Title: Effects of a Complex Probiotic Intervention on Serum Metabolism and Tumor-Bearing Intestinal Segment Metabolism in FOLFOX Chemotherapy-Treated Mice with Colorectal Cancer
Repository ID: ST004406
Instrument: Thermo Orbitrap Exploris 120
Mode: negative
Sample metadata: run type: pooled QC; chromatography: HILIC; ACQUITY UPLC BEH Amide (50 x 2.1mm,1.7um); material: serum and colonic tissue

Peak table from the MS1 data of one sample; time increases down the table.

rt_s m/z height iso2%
81 304.895 6.2e5 -
81 135.970 6.2e5 -
81 286.924 5.7e5 -
81 586.230 5.4e5 -
81 416.227 5.2e5 -
81 821.564 4.5e5 -
81 161.009 4.3e5 -
81 315.001 4.3e5 -
81 664.309 4.2e5 -
81 793.533 3.9e5 -
81 132.900 3.4e5 -
81 192.989 3.4e5 -
81 137.891 3.3e5 -
81 266.921 3.1e5 -
81 84.009 3.0e5 -
81 306.892 2.4e5 -
81 150.886 2.4e5 -
81 257.067 2.2e5 -
81 96.969 2.1e5 -
81 290.918 1.9e5 -
81 153.981 1.9e5 -
81 258.991 1.8e5 -
81 201.034 1.8e5 -
81 171.888 1.7e5 -
81 138.970 1.6e5 -
81 474.074 1.5e5 -
81 225.997 1.4e5 -
81 137.035 7.0e5 -
81 166.013 5.0e5 -
81 183.015 4.1e5 -
81 413.055 3.7e5 -
81 479.276 3.5e5 -
81 160.040 3.4e5 -
81 137.917 3.3e5 -
81 234.956 1.7e5 -
81 238.010 1.7e5 -
81 208.964 1.6e5 -
82 137.986 1.6e6 -
82 588.215 1.6e6 53
82 253.092 1.5e6 -
82 137.024 1.4e6 -
82 79.957 1.0e6 -
82 599.260 7.2e5 -
82 615.234 6.6e5 -
82 578.244 6.1e5 -
82 517.281 6.0e5 -
82 116.972 5.8e5 -
82 432.222 3.9e5 -
82 156.004 3.9e5 -
82 324.038 2.9e5 -
82 309.206 2.1e5 -
82 629.223 2.0e5 -
82 782.213 2.0e5 -
82 592.224 1.9e5 -
82 123.979 1.8e5 -
82 847.577 1.7e5 -
82 177.905 1.6e5 -
82 600.226 1.6e5 -
82 738.506 1.5e5 -
83 288.618 1.9e6 -
83 506.287 1.0e6 -
83 206.081 7.1e5 -
83 121.944 6.3e5 -
83 295.608 4.1e5 -
83 591.266 3.5e5 -
83 613.249 2.6e5 -
83 616.203 1.8e5 -
83 391.284 1.6e5 -
83 441.240 1.5e5 -
83 241.046 1.4e5 -
83 471.240 1.2e6 -
83 328.096 5.3e5 -
83 570.225 4.9e5 -
83 586.199 3.3e5 -
83 189.112 3.1e5 -
83 112.015 1.9e5 -
83 762.505 1.9e5 -
83 230.023 1.5e5 -
83 176.980 1.4e5 -
84 119.947 1.9e6 -
84 251.078 1.4e6 -
84 287.054 2.4e5 -
84 193.879 1.5e5 -
84 234.062 1.4e5 -
84 88.012 1.4e5 -
85 112.985 9.4e5 -
85 209.948 8.6e5 17
85 551.267 3.3e5 -
85 311.167 2.7e5 -
85 393.194 1.9e5 -
85 871.580 1.6e5 -
85 504.271 3.2e5 -
85 112.003 1.9e5 -
85 132.946 1.9e5 -
86 129.055 6.2e5 -
86 261.133 2.3e5 -
87 164.021 1.2e6 -
87 165.019 9.2e5 -
87 259.042 7.6e5 -
87 510.251 4.9e5 -
87 188.035 4.0e5 -
87 686.315 1.9e5 -
87 210.043 1.7e5 -
87 416.210 1.5e5 -
87 193.013 2.0e6 -
87 266.994 1.4e6 -
87 282.967 9.3e5 -
87 97.004 7.7e5 -
87 220.032 7.6e5 -
87 195.010 7.3e5 -
87 114.030 7.3e5 -
87 94.980 6.7e5 -
87 102.019 5.7e5 -
87 158.033 3.6e5 -
87 214.995 3.2e5 -
87 117.928 3.1e5 -
87 140.010 2.4e5 -
87 373.971 2.4e5 -
87 118.969 2.1e5 -
87 230.968 2.1e5 -
87 480.273 2.0e5 -
87 367.944 2.0e5 -
87 340.926 2.0e5 -
87 385.016 1.6e5 -
87 263.077 1.6e5 -
87 98.018 1.6e5 -
87 345.963 1.5e5 -
87 216.992 1.5e5 -
87 353.035 1.4e5 -
88 237.054 1.4e6 -
88 287.611 1.1e6 -
88 339.057 4.3e5 -
88 357.997 4.2e5 -
88 121.029 3.8e5 -
88 239.039 2.3e5 -
88 278.050 1.7e5 -
89 325.183 3.8e5 -
89 315.057 1.8e5 -
89 840.575 1.8e5 -
89 478.256 1.6e5 -
89 190.035 1.1e6 -
89 181.050 7.5e5 -
89 192.066 5.7e5 -
89 315.123 3.4e5 -
89 174.023 2.6e5 -
89 164.057 2.3e5 -
89 197.012 2.3e5 -
89 816.575 2.1e5 -
89 163.040 1.7e5 -
89 868.607 1.6e5 -
90 98.020 4.1e5 -
90 322.116 3.3e5 -
90 193.071 2.0e5 -
90 192.958 1.7e5 -
91 162.939 5.7e5 -
91 257.042 2.2e5 -
91 99.021 1.9e5 -
91 219.175 1.9e5 -
91 162.042 4.2e5 -
91 305.054 4.1e5 -
91 242.996 3.0e5 -
91 107.050 2.2e5 -
91 98.030 2.2e5 -
91 565.323 1.9e5 -
91 101.034 1.7e5 -
91 477.280 1.5e5 -
92 263.139 7.6e5 -
92 410.150 6.7e5 32
92 374.174 5.7e5 -
92 437.170 5.7e5 -
92 192.033 5.1e5 -
92 572.241 3.9e5 46
92 332.072 3.3e5 -
92 276.071 3.2e5 -
92 588.215 2.6e5 -
92 392.210 2.5e5 -
92 227.007 2.0e5 -
92 285.170 1.9e5 -
92 481.211 1.5e5 -
93 443.255 1.9e6 35
93 543.317 3.5e5 -
93 155.983 3.3e5 -
93 191.078 2.8e5 -
93 465.237 2.3e5 -
93 599.260 2.3e5 -
93 655.274 1.9e5 -
93 615.234 1.9e5 -
93 213.916 1.8e5 -
93 167.034 1.6e5 -
93 225.112 1.4e5 -
93 199.939 1.4e5 -
93 224.961 1.1e6 -
93 141.980 8.8e5 -
93 261.127 7.3e5 -
93 289.067 4.7e5 -
93 240.935 4.4e5 -
93 197.942 4.1e5 -
93 272.041 4.0e5 -
93 227.001 3.7e5 -
93 302.957 2.9e5 -
